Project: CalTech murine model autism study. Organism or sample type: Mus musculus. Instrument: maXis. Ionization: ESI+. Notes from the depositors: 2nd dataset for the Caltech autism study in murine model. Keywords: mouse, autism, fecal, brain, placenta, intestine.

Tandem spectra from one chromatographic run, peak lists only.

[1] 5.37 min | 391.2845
353.246 [999]
391.280 [662]
371.260 [636]
355.264 [630]
199.148 [501]
373.266 [424]
145.098 [273]
372.260 [273]
389.274 [260]
195.142 [250]

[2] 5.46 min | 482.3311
464.317 [999]
446.313 [733]
482.331 [471]
465.323 [287]
159.112 [221]
251.200 [217]
231.172 [201]
452.287 [201]
414.298 [197]
429.303 [197]

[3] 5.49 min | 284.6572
241.125 [999]
223.118 [524]
232.121 [524]
253.138 [235]
262.144 [202]
115.054 [173]
271.145 [173]
250.135 [165]
234.115 [149]
143.044 [145]

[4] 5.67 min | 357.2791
357.282 [999]
355.261 [491]
161.132 [421]
135.118 [322]
247.167 [149]
321.261 [146]
195.139 [143]
295.238 [143]
243.210 [116]
81.073 [110]

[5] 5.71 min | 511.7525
500.245 [999]
500.746 [404]
481.087 [347]
501.247 [176]
133.100 [136]
279.036 [114]
149.133 [102]
272.122 [98]
491.243 [98]
158.997 [95]

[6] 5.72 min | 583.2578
583.260 [999]
297.125 [527]
298.124 [108]
568.238 [106]
299.141 [85]
159.116 [74]
580.343 [74]
581.314 [72]
255.111 [70]
327.131 [65]

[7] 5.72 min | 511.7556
500.246 [999]
500.751 [368]
481.086 [260]
509.337 [184]
253.044 [166]
280.065 [139]
189.164 [137]
149.136 [131]
491.236 [131]
133.103 [110]

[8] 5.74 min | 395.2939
395.297 [999]
134.103 [126]
349.255 [116]
377.277 [108]
159.118 [107]
359.264 [103]
335.207 [88]
119.083 [86]
183.114 [74]
211.123 [74]

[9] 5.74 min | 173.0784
173.080 [999]
149.943 [107]
158.099 [80]
150.014 [72]

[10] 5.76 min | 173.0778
173.077 [999]
114.093 [117]
131.930 [110]
144.026 [100]
150.013 [83]
87.044 [69]
149.940 [69]
130.102 [62]

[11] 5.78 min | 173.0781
173.079 [999]
150.013 [254]
126.974 [101]
155.973 [70]
148.009 [63]

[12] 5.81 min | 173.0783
173.080 [999]
167.951 [185]
129.108 [108]
154.939 [99]
155.977 [95]
150.013 [82]
154.090 [77]
116.056 [69]

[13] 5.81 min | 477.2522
449.254 [999]
450.259 [312]
457.290 [223]
413.238 [201]
431.252 [151]
475.333 [124]
395.235 [102]
451.258 [96]
467.258 [82]
259.173 [80]

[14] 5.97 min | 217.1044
217.108 [999]
183.098 [195]
173.865 [166]
140.072 [146]
88.954 [127]
194.051 [122]
203.771 [122]
158.080 [117]
173.133 [117]
153.123 [58]

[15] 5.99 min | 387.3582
387.357 [999]
352.324 [724]
369.345 [277]
355.272 [134]
371.246 [124]
344.314 [109]
353.320 [92]
135.117 [90]
346.197 [85]
353.248 [85]

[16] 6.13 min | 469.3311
469.327 [999]
451.320 [392]
303.192 [280]
217.155 [276]
173.130 [228]
119.082 [211]
135.115 [198]
135.082 [190]
95.091 [185]
423.311 [185]

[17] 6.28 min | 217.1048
217.108 [999]
151.934 [216]
176.029 [146]
186.993 [117]
150.968 [104]
173.976 [92]

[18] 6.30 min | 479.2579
479.254 [999]
461.250 [885]
386.211 [797]
300.231 [437]
462.340 [334]
358.238 [256]
387.221 [256]
148.075 [231]
145.060 [210]
179.043 [188]

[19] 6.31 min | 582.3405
192.064 [999]
146.060 [560]
174.055 [433]
582.339 [126]
193.068 [109]
548.763 [60]
128.049 [58]
175.053 [56]
548.263 [49]
119.082 [44]

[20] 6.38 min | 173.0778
173.079 [999]
149.940 [120]
150.015 [120]
133.104 [102]
108.957 [77]
87.044 [74]
148.982 [74]
155.102 [57]
154.967 [54]

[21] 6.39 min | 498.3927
457.366 [999]
421.346 [455]
84.080 [403]
490.240 [396]
439.356 [390]
187.148 [336]
205.156 [336]
437.191 [295]
207.173 [290]
458.372 [244]

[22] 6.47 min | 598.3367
208.061 [999]
162.055 [459]
355.262 [317]
190.050 [183]
209.061 [183]
562.319 [78]
356.273 [77]
580.323 [74]
598.331 [68]
192.065 [65]

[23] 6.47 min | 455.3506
455.356 [999]
437.341 [323]
161.134 [294]
247.168 [294]
215.179 [275]
159.121 [223]
107.086 [197]
235.169 [178]
93.070 [175]
203.179 [175]

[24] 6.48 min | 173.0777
173.079 [999]
153.958 [103]
137.138 [100]
155.975 [93]
151.070 [78]
131.075 [72]
131.933 [68]
149.943 [68]
169.951 [40]
84.082 [34]

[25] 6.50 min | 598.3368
208.060 [999]
162.055 [556]
146.061 [329]
190.051 [314]
355.263 [265]
209.067 [95]
163.059 [62]
356.267 [57]
145.102 [51]
147.116 [51]

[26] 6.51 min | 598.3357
208.060 [999]
162.055 [733]
355.262 [465]
190.050 [189]
356.263 [131]
163.058 [101]
209.062 [69]
580.323 [65]
562.328 [52]
191.053 [49]

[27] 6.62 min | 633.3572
633.358 [999]
274.112 [104]
453.337 [97]
130.083 [83]
85.028 [70]
468.982 [52]
183.072 [51]
572.285 [50]
439.353 [47]
201.166 [45]

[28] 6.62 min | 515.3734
184.074 [999]
124.039 [121]
513.321 [99]
455.311 [90]
124.999 [70]
175.147 [69]
123.084 [57]
513.364 [55]
285.108 [54]
289.693 [54]

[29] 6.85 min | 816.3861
816.393 [999]
377.032 [780]
439.357 [368]
440.358 [288]
361.038 [284]
359.027 [261]
282.277 [246]
201.164 [186]
300.292 [151]
812.451 [151]

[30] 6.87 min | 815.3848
815.383 [999]
377.030 [418]
440.279 [325]
361.034 [225]
439.352 [203]
440.355 [203]
359.026 [166]
441.277 [163]
203.179 [147]
282.286 [131]

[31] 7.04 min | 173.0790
173.077 [999]
131.929 [164]
149.937 [158]
153.952 [82]
126.092 [79]
143.998 [74]
81.069 [63]
130.929 [35]

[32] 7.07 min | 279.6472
240.097 [999]
154.943 [504]
136.932 [414]
180.959 [343]
237.147 [333]
137.131 [323]
172.953 [323]
163.026 [313]
227.056 [313]
195.051 [303]

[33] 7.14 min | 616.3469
616.346 [999]
286.069 [798]
207.009 [234]
598.345 [168]
243.026 [131]
287.075 [128]
313.274 [96]
225.014 [94]
268.059 [86]
302.305 [82]

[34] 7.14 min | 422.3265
422.323 [999]
85.029 [207]
201.163 [181]
81.069 [139]
189.163 [131]
123.119 [129]
189.128 [126]
245.195 [123]
121.099 [115]
199.145 [110]

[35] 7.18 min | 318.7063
307.198 [999]
307.701 [779]
295.688 [599]
316.200 [486]
307.159 [428]
286.687 [396]
248.158 [356]
275.179 [351]
95.087 [274]
266.166 [270]

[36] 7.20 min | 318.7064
307.196 [999]
295.167 [484]
307.704 [374]
251.151 [317]
219.108 [247]
283.155 [207]
304.701 [160]
295.693 [127]
147.077 [124]
316.699 [120]

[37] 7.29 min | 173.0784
173.077 [999]
149.941 [246]
115.061 [128]
127.980 [125]
111.985 [101]
102.951 [87]
150.967 [83]
113.142 [80]
84.939 [76]
133.954 [73]

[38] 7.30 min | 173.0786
173.077 [999]
131.932 [186]
149.937 [116]
150.015 [98]
158.091 [60]
155.976 [58]
111.978 [56]
113.104 [49]
132.099 [49]
150.190 [49]

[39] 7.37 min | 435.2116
435.211 [999]
321.141 [677]
115.077 [220]
146.981 [126]
335.258 [124]
149.133 [119]
155.015 [119]
261.222 [86]
121.100 [81]
415.215 [72]

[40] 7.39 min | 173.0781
173.079 [999]
126.980 [100]
167.981 [75]
109.971 [72]
116.069 [72]
131.987 [69]
149.001 [51]

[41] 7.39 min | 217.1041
217.103 [999]
194.112 [139]
215.088 [94]
198.189 [63]
133.931 [49]

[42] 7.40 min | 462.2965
462.297 [999]
290.281 [399]
133.099 [123]
109.102 [120]
149.094 [97]
198.055 [97]
308.301 [92]
415.178 [79]
424.378 [68]
311.240 [63]

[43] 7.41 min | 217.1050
217.105 [999]
206.945 [139]
153.928 [118]
156.943 [111]
173.981 [104]
158.073 [97]
151.943 [87]
133.970 [55]
174.950 [52]

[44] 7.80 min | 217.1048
217.103 [999]
192.975 [151]
155.174 [147]
191.872 [132]
146.999 [121]
97.989 [107]
212.995 [103]
132.956 [99]

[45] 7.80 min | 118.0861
118.085 [999]
116.971 [186]
117.075 [102]
118.123 [88]

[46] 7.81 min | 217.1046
217.107 [999]
205.054 [103]
181.093 [94]
157.998 [83]
116.020 [77]
151.940 [66]

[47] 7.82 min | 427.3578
427.353 [999]
409.350 [679]
215.181 [518]
177.165 [385]
187.148 [337]
191.181 [337]
425.337 [263]
219.172 [246]
135.116 [241]
391.334 [229]

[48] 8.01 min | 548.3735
548.369 [999]
184.073 [674]
104.108 [180]
125.001 [91]
365.300 [75]
536.996 [55]
185.077 [51]
545.351 [47]
530.363 [45]
129.106 [44]

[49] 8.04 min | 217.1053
217.105 [999]
157.030 [102]
151.943 [90]
121.034 [85]
121.101 [85]
195.108 [85]
93.023 [46]
131.002 [46]
98.975 [31]

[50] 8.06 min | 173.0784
173.080 [999]
87.043 [112]
99.867 [107]
155.109 [73]
131.929 [54]

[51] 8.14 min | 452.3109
452.313 [999]
280.300 [619]
298.312 [249]
162.025 [206]
281.302 [124]
434.304 [116]
180.033 [106]
437.338 [83]
138.023 [65]
135.115 [54]

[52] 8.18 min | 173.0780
173.077 [999]
149.938 [179]
133.074 [94]
132.966 [81]
148.908 [73]

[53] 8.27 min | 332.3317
332.332 [999]
240.271 [328]
299.203 [95]
91.055 [73]
308.208 [73]
267.162 [71]
184.103 [60]
230.142 [60]
150.048 [59]
298.135 [53]

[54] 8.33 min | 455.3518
455.347 [999]
437.338 [873]
203.181 [629]
163.149 [562]
173.135 [522]
215.178 [518]
189.163 [448]
438.350 [329]
201.160 [303]
111.080 [274]

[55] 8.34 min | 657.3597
317.064 [999]
207.005 [321]
281.040 [180]
565.311 [164]
173.020 [124]
318.064 [106]
225.017 [78]
109.027 [67]
155.009 [66]
208.009 [61]

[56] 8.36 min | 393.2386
155.010 [999]
185.144 [191]
250.176 [191]
292.964 [187]
173.021 [174]
124.050 [158]
125.101 [149]
95.089 [145]
159.089 [145]
166.984 [145]

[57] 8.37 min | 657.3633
317.060 [999]
281.041 [259]
173.023 [191]
243.023 [169]
207.004 [155]
565.314 [99]
184.076 [89]
363.242 [85]
496.390 [82]
317.020 [78]

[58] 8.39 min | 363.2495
363.249 [999]
123.033 [171]
137.980 [132]
151.068 [128]
320.148 [113]
137.069 [109]
203.030 [97]
211.095 [97]
149.130 [93]
257.997 [93]

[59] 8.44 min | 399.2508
399.250 [999]
397.333 [46]
338.183 [38]
149.096 [37]
397.187 [37]
271.154 [37]
396.739 [34]
247.001 [30]
387.764 [29]
258.069 [24]

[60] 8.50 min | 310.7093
292.264 [999]
299.201 [827]
240.165 [513]
299.705 [364]
308.207 [276]
231.157 [264]
249.170 [235]
274.091 [185]
300.206 [166]
121.102 [142]

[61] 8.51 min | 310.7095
292.266 [999]
299.201 [954]
299.705 [617]
308.205 [242]
293.270 [219]
240.159 [212]
249.170 [212]
258.174 [168]
264.272 [158]
287.694 [149]

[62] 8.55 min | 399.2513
399.247 [999]
397.204 [262]
81.071 [216]
397.387 [203]
177.127 [165]
290.059 [144]
383.333 [144]
161.083 [140]
181.812 [127]
166.084 [123]

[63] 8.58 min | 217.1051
217.103 [999]
86.114 [99]
190.092 [99]
154.988 [71]
192.974 [55]

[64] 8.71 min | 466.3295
466.323 [999]
294.315 [278]
155.011 [196]
452.377 [191]
451.363 [149]
312.330 [124]
464.234 [124]
175.149 [114]
464.307 [109]
165.094 [107]

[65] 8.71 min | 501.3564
501.356 [999]
499.328 [159]
95.086 [113]
499.376 [97]
272.152 [59]
179.074 [52]
184.889 [49]
195.111 [49]
462.779 [49]
279.152 [46]

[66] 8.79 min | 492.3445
492.347 [999]
155.010 [642]
320.331 [331]
321.340 [282]
229.044 [265]
173.022 [201]
338.342 [187]
355.326 [185]
98.984 [127]
215.135 [121]

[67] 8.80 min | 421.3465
421.347 [999]
133.102 [320]
175.147 [293]
189.164 [285]
183.044 [238]
109.099 [230]
187.149 [211]
149.136 [198]
215.179 [159]
161.133 [156]

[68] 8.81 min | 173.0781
173.079 [999]
149.962 [115]
154.962 [113]
105.071 [72]
142.968 [69]
115.962 [55]
151.940 [49]
150.122 [46]
168.175 [40]
149.857 [32]

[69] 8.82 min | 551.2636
551.269 [999]
523.268 [266]
177.054 [111]
436.223 [89]
408.235 [73]
496.275 [67]
463.206 [65]
184.073 [57]
524.265 [56]
495.273 [55]

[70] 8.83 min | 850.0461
808.001 [999]
850.053 [425]
809.010 [103]
543.975 [85]
675.963 [83]
427.343 [73]
563.978 [67]
367.762 [62]
655.964 [62]
388.996 [58]

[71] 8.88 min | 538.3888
184.073 [999]
538.387 [994]
104.106 [396]
536.400 [205]
142.029 [186]
353.304 [123]
145.084 [118]
522.317 [106]
535.315 [74]
499.344 [73]

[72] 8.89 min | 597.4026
403.355 [999]
123.044 [632]
543.377 [238]
404.359 [191]
427.358 [166]
147.041 [106]
421.365 [106]
428.360 [103]
544.368 [85]
468.370 [82]

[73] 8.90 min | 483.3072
155.012 [999]
229.047 [854]
483.313 [429]
367.198 [234]
173.023 [177]
137.091 [154]
481.223 [154]
230.057 [133]
119.089 [124]
98.987 [121]

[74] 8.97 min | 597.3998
374.256 [999]
374.758 [422]
595.400 [413]
403.361 [345]
421.367 [335]
422.374 [249]
131.001 [229]
243.144 [227]
206.124 [220]
97.026 [193]

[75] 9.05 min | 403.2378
403.237 [999]
373.191 [185]
188.107 [183]
228.140 [139]
174.091 [91]
202.121 [77]
213.113 [58]
388.213 [56]
347.179 [52]
345.155 [46]

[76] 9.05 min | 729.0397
377.266 [999]
378.268 [178]
374.259 [170]
374.761 [79]
551.397 [73]
551.897 [56]
375.261 [31]
337.206 [27]
552.404 [22]

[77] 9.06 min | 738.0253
383.243 [999]
384.244 [608]
383.748 [533]
382.244 [488]
379.272 [261]
382.746 [232]
409.197 [184]
263.238 [179]
384.747 [171]
335.165 [163]

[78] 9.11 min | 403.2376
403.234 [999]
401.276 [547]
174.091 [244]
202.122 [241]
373.196 [192]
175.096 [186]
188.106 [176]
347.180 [158]
229.139 [148]
331.155 [148]

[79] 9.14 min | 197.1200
149.012 [999]
131.000 [808]
100.991 [306]
167.018 [306]
197.118 [231]
172.988 [191]
135.112 [146]
96.088 [124]
98.975 [115]
95.085 [107]

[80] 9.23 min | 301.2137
154.069 [999]
255.235 [475]
237.222 [414]
251.039 [390]
233.013 [366]
175.108 [341]
189.163 [329]
263.240 [305]
219.147 [292]
177.166 [268]

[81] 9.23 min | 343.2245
343.226 [999]
282.280 [447]
324.295 [131]
307.268 [82]
131.084 [76]
159.110 [68]
155.085 [57]
334.187 [57]
328.122 [52]
336.869 [49]

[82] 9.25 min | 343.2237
343.223 [999]
282.277 [358]
341.310 [161]
317.184 [148]
333.136 [148]
151.126 [144]
241.236 [126]
341.221 [126]
223.169 [118]
325.265 [113]

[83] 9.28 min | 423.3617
423.358 [999]
203.177 [249]
161.134 [204]
155.011 [168]
175.151 [159]
201.161 [151]
121.100 [137]
187.153 [137]
95.086 [129]
269.225 [116]

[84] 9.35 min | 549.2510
549.248 [999]
184.073 [309]
433.203 [139]
521.251 [124]
447.217 [73]
493.255 [72]
522.256 [70]
421.240 [63]
461.191 [57]
104.108 [52]

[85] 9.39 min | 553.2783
553.280 [999]
184.073 [235]
551.261 [147]
550.250 [128]
465.228 [98]
535.273 [54]
534.394 [50]
434.202 [46]
433.208 [45]
104.106 [40]

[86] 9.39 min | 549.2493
549.254 [999]
184.074 [509]
521.252 [256]
461.190 [132]
461.233 [120]
433.200 [118]
462.197 [114]
104.106 [109]
478.254 [96]
434.204 [94]

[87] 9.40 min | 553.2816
553.279 [999]
551.263 [252]
184.072 [236]
550.254 [115]
522.251 [67]
527.999 [64]
184.170 [60]
537.003 [55]
451.243 [49]
165.092 [48]

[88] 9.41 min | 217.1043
217.102 [999]
160.062 [176]
109.097 [153]
198.141 [103]
192.967 [100]
151.960 [80]
184.126 [73]
135.116 [65]

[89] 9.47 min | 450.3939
137.060 [999]
389.341 [693]
390.343 [152]
138.064 [118]
450.389 [43]
123.081 [20]

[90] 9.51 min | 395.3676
395.362 [999]
117.069 [319]
145.099 [303]
97.101 [283]
147.117 [279]
199.153 [268]
174.149 [189]
393.304 [177]
144.091 [169]
255.204 [165]

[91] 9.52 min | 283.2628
252.128 [999]
283.260 [819]
219.213 [321]
237.219 [318]
241.125 [263]
222.119 [240]
264.129 [232]
83.085 [227]
243.123 [203]
97.100 [172]

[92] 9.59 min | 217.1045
217.104 [999]
133.931 [72]
203.142 [66]
145.085 [63]
174.963 [63]
140.001 [51]

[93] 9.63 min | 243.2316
243.228 [999]
199.134 [141]
85.100 [120]
83.084 [112]
135.101 [106]
145.100 [94]
117.094 [91]
167.137 [88]
178.111 [88]
209.121 [88]

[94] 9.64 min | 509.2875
509.287 [999]
142.025 [495]
369.354 [206]
370.355 [153]
367.199 [99]
507.403 [80]
357.270 [71]
240.188 [69]
206.211 [67]
119.074 [65]

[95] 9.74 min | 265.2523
265.249 [999]
121.100 [248]
83.082 [207]
81.993 [178]
109.100 [159]
246.231 [159]
123.120 [155]
97.094 [126]
140.982 [111]
212.149 [111]

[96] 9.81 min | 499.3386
499.338 [999]
484.313 [31]
497.360 [30]
497.330 [28]
372.215 [21]
479.389 [20]
497.424 [19]
496.421 [17]
497.286 [17]
481.329 [16]

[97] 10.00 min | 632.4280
216.063 [999]
198.054 [82]
217.067 [71]
632.426 [52]
173.017 [33]
298.246 [22]

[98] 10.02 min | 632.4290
216.062 [999]
279.238 [95]
217.068 [90]
630.535 [82]
335.268 [64]
503.146 [60]
576.465 [59]
97.100 [58]
225.044 [55]
198.053 [54]

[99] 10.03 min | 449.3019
183.039 [999]
155.010 [934]
449.296 [321]
98.984 [240]
201.053 [148]
323.298 [125]
135.116 [117]
411.367 [99]
95.089 [92]
173.090 [90]

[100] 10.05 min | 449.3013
183.042 [999]
155.010 [522]
449.295 [517]
201.051 [305]
98.987 [144]
305.285 [142]
109.103 [135]
123.122 [131]
135.119 [117]
184.047 [114]
